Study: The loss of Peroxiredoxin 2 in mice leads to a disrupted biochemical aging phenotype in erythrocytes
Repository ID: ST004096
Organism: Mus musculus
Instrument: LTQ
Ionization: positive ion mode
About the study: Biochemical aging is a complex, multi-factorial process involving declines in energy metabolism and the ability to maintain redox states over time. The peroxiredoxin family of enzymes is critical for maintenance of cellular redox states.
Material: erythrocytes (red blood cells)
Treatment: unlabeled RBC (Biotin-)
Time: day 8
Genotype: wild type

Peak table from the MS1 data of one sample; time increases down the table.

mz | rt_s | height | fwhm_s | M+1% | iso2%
141.1 | 36 | 1.2e4 | 10 | - | -
524.7 | 36 | 1.1e4 | 2 | - | -
346.3 | 36 | 1.6e4 | 4 | - | -
566.7 | 36 | 9.1e3 | 2 | - | -
413.6 | 36 | 7.6e3 | 3 | - | -
447.8 | 36 | 7.5e3 | 2 | - | -
582.6 | 37 | 2.8e4 | 4 | - | -
616.6 | 37 | 2.5e4 | 4 | - | -
650.6 | 37 | 2.1e4 | 5 | - | -
430.8 | 37 | 1.9e4 | 4 | - | -
762.5 | 37 | 8.7e3 | 5 | - | -
378.8 | 37 | 7.0e4 | 4 | - | -
766.5 | 37 | 6.3e4 | 4 | - | -
514.7 | 37 | 4.5e4 | 4 | - | -
750.5 | 37 | 4.0e4 | 4 | - | -
818.6 | 37 | 2.4e4 | 3 | 19 | -
362.9 | 37 | 2.0e4 | 4 | - | -
108.1 | 37 | 1.3e4 | 5 | - | -
683.6 | 37 | 1.3e4 | 4 | - | -
516.8 | 37 | 7.4e3 | 5 | - | -
446.8 | 37 | 5.4e4 | 4 | - | -
716.5 | 37 | 3.6e4 | 4 | - | -
734.5 | 37 | 2.7e4 | 4 | - | -
684.6 | 37 | 2.7e4 | 3 | 20 | -
902.5 | 37 | 2.2e4 | 4 | - | -
532.7 | 37 | 1.6e4 | 2 | - | -
362.3 | 37 | 1.5e4 | 1 | - | -
229.1 | 37 | 1.2e4 | 11 | - | -
920.4 | 37 | 1.1e4 | 2 | - | -
718.6 | 37 | 1.1e4 | 3 | - | -
498.7 | 37 | 1.1e4 | 5 | - | -
848.6 | 37 | 1.1e4 | 2 | - | -
380.8 | 37 | 8.6e3 | 4 | - | -
935.4 | 37 | 8.3e3 | 2 | - | -
782.4 | 38 | 6.5e4 | 4 | 35 | -
360.8 | 38 | 4.8e4 | 4 | - | -
177.1 | 38 | 4.5e4 | 5 | - | -
444.7 | 38 | 2.3e4 | 3 | - | -
833.9 | 38 | 1.7e4 | 2 | - | -
656.6 | 38 | 1.5e4 | 3 | - | -
799.7 | 38 | 1.4e4 | 3 | - | -
702.2 | 38 | 9.2e3 | 3 | - | -
623.4 | 38 | 9.0e3 | 3 | - | -
807.5 | 38 | 7.6e3 | 4 | - | -
790.7 | 38 | 7.4e3 | 3 | - | -
730.4 | 38 | 6.8e4 | 2 | 24 | -
662.5 | 38 | 6.7e4 | 3 | 20 | -
598.6 | 38 | 6.0e4 | 5 | - | -
580.6 | 38 | 5.8e4 | 2 | 17 | -
496.7 | 38 | 5.6e4 | 3 | - | -
564.6 | 38 | 5.5e4 | 3 | 11 | -
442.7 | 38 | 5.1e4 | 3 | - | -
666.6 | 38 | 4.6e4 | 4 | - | -
512.7 | 38 | 4.5e4 | 3 | - | -
800.4 | 38 | 4.4e4 | 2 | 38 | -
850.4 | 38 | 4.2e4 | 3 | 35 | -
664.6 | 38 | 4.2e4 | 2 | 28 | -
648.6 | 38 | 4.2e4 | 3 | 29 | -
866.4 | 38 | 4.0e4 | 3 | 54 | -
732.4 | 38 | 3.9e4 | 3 | 43 | -
292.9 | 38 | 3.3e4 | 4 | - | -
596.6 | 38 | 3.1e4 | 3 | 34 | -
784.5 | 38 | 3.1e4 | 3 | 29 | -
882.3 | 38 | 2.9e4 | 3 | 61 | -
918.3 | 38 | 2.9e4 | 2 | 16 | -
868.4 | 38 | 2.7e4 | 2 | 21 | -
852.5 | 38 | 2.6e4 | 3 | - | -
886.5 | 38 | 2.2e4 | 2 | - | -
748.5 | 38 | 2.0e4 | 4 | - | -
836.5 | 38 | 1.9e4 | 4 | 32 | -
566.6 | 38 | 1.9e4 | 3 | - | -
597.9 | 38 | 1.9e4 | 3 | - | -
680.6 | 38 | 1.8e4 | 3 | - | -
458.6 | 38 | 1.7e4 | 2 | - | -
707.6 | 38 | 1.7e4 | 3 | - | -
781.6 | 38 | 1.6e4 | 2 | - | -
496.0 | 38 | 1.5e4 | 5 | - | -
376.7 | 38 | 1.3e4 | 2 | - | -
604.6 | 38 | 1.1e4 | 3 | - | -
986.3 | 38 | 1.1e4 | 2 | - | -
542.5 | 38 | 1.1e4 | 3 | - | -
589.5 | 38 | 1.0e4 | 2 | - | -
276.8 | 39 | 7.1e4 | 3 | - | -
294.9 | 39 | 6.6e4 | 5 | 7 | 25
211.2 | 39 | 6.6e4 | 3 | - | -
480.7 | 39 | 5.9e4 | 4 | 17 | -
594.6 | 39 | 4.9e4 | 4 | - | -
428.7 | 39 | 4.6e4 | 3 | - | -
632.6 | 39 | 4.2e4 | 3 | - | -
814.3 | 39 | 4.1e4 | 3 | - | -
700.5 | 39 | 4.0e4 | 4 | - | -
768.5 | 39 | 3.9e4 | 3 | - | -
579.9 | 39 | 3.6e4 | 2 | - | -
548.7 | 39 | 3.5e4 | 4 | 15 | -
615.9 | 39 | 3.1e4 | 2 | - | -
526.6 | 39 | 2.9e4 | 3 | - | -
464.7 | 39 | 2.8e4 | 4 | - | -
884.4 | 39 | 2.8e4 | 2 | - | -
678.5 | 39 | 2.8e4 | 3 | 47 | -
746.4 | 39 | 2.7e4 | 3 | 32 | -
